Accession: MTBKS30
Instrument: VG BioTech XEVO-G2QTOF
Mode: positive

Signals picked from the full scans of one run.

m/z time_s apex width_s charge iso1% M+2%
279.239 543 1.4e2 2 - - -
186.980 543 2.7e2 4 - - -
190.956 543 1.3e2 5 - - -
140.993 544 2.2e2 2 - - -
102.033 544 1.5e2 1 - - -
281.254 544 1.5e2 2 - - -
110.018 544 2.7e2 1 - - -
478.291 544 3.4e2 5 - - -
156.990 544 2.7e2 4 - - -
110.021 544 2.0e2 3 - - -
478.301 545 3.2e2 3 - - -
255.230 545 1.7e2 3 - - -
199.170 545 1.6e2 3 - - -
147.929 545 1.3e2 4 - - -
115.964 545 1.2e2 6 - - -
284.335 545 1.7e2 3 - - -
182.965 545 1.3e2 5 - - -
281.248 545 2.1e2 3 - - -
182.985 545 1.3e2 3 - - -
112.518 547 2.5e2 5 - - -
251.199 547 1.2e2 2 - - -
223.990 548 2.0e2 3 - - -
171.146 548 1.4e2 3 - - -
521.354 548 3.5e2 4 - - -
143.959 549 1.2e2 3 - - -
188.958 549 2.4e2 2 - - -
297.249 549 1.6e2 3 - - -
353.212 549 1.4e2 2 - - -
284.911 550 1.8e2 1 - - -
90.512 550 1.4e2 2 - - -
353.266 550 2.3e2 2 - - -
241.215 550 1.4e2 1 - - -
186.987 550 1.3e2 2 - - -
520.329 550 2.8e2 1 - - -
171.150 550 1.2e2 4 - - -
195.991 550 1.1e2 2 - - -
281.245 551 1.7e2 2 - - -
114.017 551 1.4e2 2 - - -
165.983 551 1.2e2 2 - - -
149.021 551 1.3e2 3 - - -
335.202 551 1.7e2 1 - - -
195.170 551 1.2e2 1 - - -
149.930 551 1.9e2 4 - - -
163.035 551 1.4e2 2 - - -
90.500 552 1.4e2 3 - - -
128.105 552 1.2e2 2 - - -
156.989 552 2.9e2 2 - - -
182.963 552 1.4e2 2 - - -
281.249 553 1.5e2 2 - - -
213.184 553 1.4e2 7 - - -
209.185 553 1.4e2 1 - - -
102.034 553 1.3e2 4 - - -
110.020 553 2.1e2 7 - - -
95.084 553 1.8e2 1 - - -
163.039 553 2.6e2 2 - - -
147.929 553 1.4e2 3 - - -
91.501 554 1.7e2 2 - - -
188.959 554 1.6e2 1 - - -
297.242 554 1.8e2 5 - - -
199.169 554 1.2e2 2 - - -
335.202 554 1.1e2 3 - - -
160.097 554 1.2e2 4 - - -
109.520 554 1.5e2 1 - - -
353.208 555 1.1e2 5 - - -
158.961 555 2.4e2 6 - - -
190.957 555 1.4e2 4 - - -
478.293 557 3.0e2 4 - - -
279.234 557 1.9e2 4 - - -
176.093 557 1.5e2 3 - - -
188.963 557 1.3e2 3 - - -
284.911 557 1.2e2 4 - - -
140.994 557 2.0e2 5 - - -
158.985 557 1.3e2 4 - - -
478.284 558 2.3e2 2 - - -
130.049 558 1.9e2 7 - - -
284.907 558 1.6e2 2 - - -
94.044 558 1.2e2 4 - - -
85.076 558 1.2e2 2 - - -
147.932 558 1.4e2 4 - - -
126.972 559 1.2e2 3 - - -
112.519 559 3.1e2 3 - - -
169.087 559 1.1e2 3 - - -
478.299 560 1.9e2 1 - - -
186.980 560 2.6e2 10 - - -
190.959 560 1.2e2 2 - - -
141.984 560 3.3e2 6 - - -
223.987 560 1.7e2 2 - - -
148.059 560 1.4e2 4 - - -
353.208 560 1.1e2 1 - - -
147.930 561 1.2e2 2 - - -
326.375 561 1.5e2 2 - - -
91.007 561 1.3e2 2 - - -
284.913 561 2.2e2 2 - - -
353.268 561 1.7e2 3 - - -
153.127 561 1.3e2 4 - - -
279.228 561 1.6e2 5 - - -
225.198 561 1.2e2 2 - - -
381.077 562 1.3e2 1 - - -
188.959 562 1.8e2 2 - - -
127.037 562 1.3e2 1 - - -
281.246 562 2.4e2 6 - - -
165.984 562 1.6e2 2 - - -
160.099 562 1.7e2 2 - - -
186.979 563 2.4e2 2 - - -
182.963 563 1.3e2 3 - - -
128.107 563 1.8e2 1 - - -
160.981 563 1.1e2 3 - - -
147.932 564 1.4e2 6 - - -
176.090 564 1.4e2 2 - - -
143.955 564 1.1e2 3 - - -
113.017 564 3.2e2 4 - - -
154.965 564 1.2e2 3 - - -
113.100 564 1.1e2 2 - - -
297.240 565 2.0e2 1 - - -
131.533 565 2.4e2 4 - - -
335.197 565 2.0e2 1 - - -
195.993 565 1.9e2 4 - - -
160.095 565 1.4e2 6 - - -
156.991 565 2.2e2 4 - - -
223.990 565 1.8e2 2 - - -
114.016 566 1.4e2 3 - - -
91.502 567 3.4e2 3 - - -
102.034 567 1.2e2 4 - - -
163.042 568 2.9e2 2 - - -
91.504 568 2.3e2 4 - - -
182.985 568 1.1e2 2 - - -
149.931 568 1.5e2 4 - - -
335.195 568 1.6e2 1 - - -
160.983 568 1.3e2 1 - - -
171.148 569 1.9e2 4 - - -
148.057 569 1.2e2 5 - - -
163.038 569 2.4e2 2 - - -
141.984 569 2.6e2 5 - - -
110.019 569 2.4e2 2 - - -
141.980 570 1.5e2 3 - - -
112.518 570 2.8e2 7 - - -
130.049 570 2.5e2 2 - - -
139.983 570 2.0e2 2 - - -
156.988 570 1.4e2 2 - - -
114.016 570 1.5e2 2 - - -
90.509 570 3.6e2 3 - - -
241.215 571 1.7e2 2 - - -
132.529 571 1.1e2 6 - - -
158.986 571 1.6e2 2 - - -
279.227 571 1.8e2 3 - - -
128.105 572 1.6e2 2 - - -
279.232 572 3.2e2 8 - - -
163.041 572 2.2e2 1 - - -
111.517 572 2.3e2 1 - - -
143.957 572 1.4e2 7 - - -
110.020 573 2.4e2 2 - - -
147.929 573 1.4e2 1 - - -
130.967 573 1.1e2 2 - - -
158.962 573 1.8e2 3 - - -
223.990 573 1.8e2 3 - - -
297.243 573 1.3e2 3 - - -
225.195 573 1.6e2 3 - - -
147.932 574 1.4e2 2 - - -
149.930 574 1.3e2 1 - - -
141.984 574 2.5e2 3 - - -
224.159 574 2.3e2 2 - - -
176.089 574 2.2e2 2 - - -
130.051 574 2.0e2 5 - - -
195.993 574 1.3e2 2 - - -
227.202 574 1.3e2 3 - - -
160.985 574 1.2e2 2 - - -
281.246 574 2.1e2 2 - - -
91.502 575 2.3e2 2 - - -
112.519 575 2.5e2 4 - - -
284.909 575 2.4e2 1 - - -
188.959 575 2.4e2 3 - - -
149.933 575 1.4e2 2 - - -
224.168 576 3.1e2 5 - - -
127.036 576 1.3e2 7 - - -
241.218 576 1.2e2 2 - - -
355.416 576 1.5e2 3 - - -
186.984 576 2.9e2 3 - - -
141.980 576 1.8e2 2 - - -
176.092 576 1.6e2 3 - - -
156.990 576 2.3e2 11 - - -
90.509 578 2.3e2 4 - - -
130.048 578 1.8e2 3 - - -
149.930 578 1.7e2 2 - - -
165.983 578 1.6e2 4 - - -
171.147 578 1.6e2 3 - - -
286.906 578 1.5e2 3 - - -
163.038 578 1.3e2 4 - - -
190.957 579 1.8e2 1 - - -
141.986 579 1.5e2 2 - - -
112.520 580 3.7e2 4 - - -
281.248 580 1.7e2 6 - - -
188.960 580 2.0e2 2 - - -
153.126 580 1.2e2 2 - - -
225.194 580 1.6e2 2 - - -
171.148 581 1.7e2 1 - - -
182.960 581 1.6e2 3 - - -
281.244 581 1.8e2 5 - - -
284.904 581 1.3e2 4 - - -
112.518 581 3.3e2 6 - - -
178.993 581 1.1e2 3 - - -
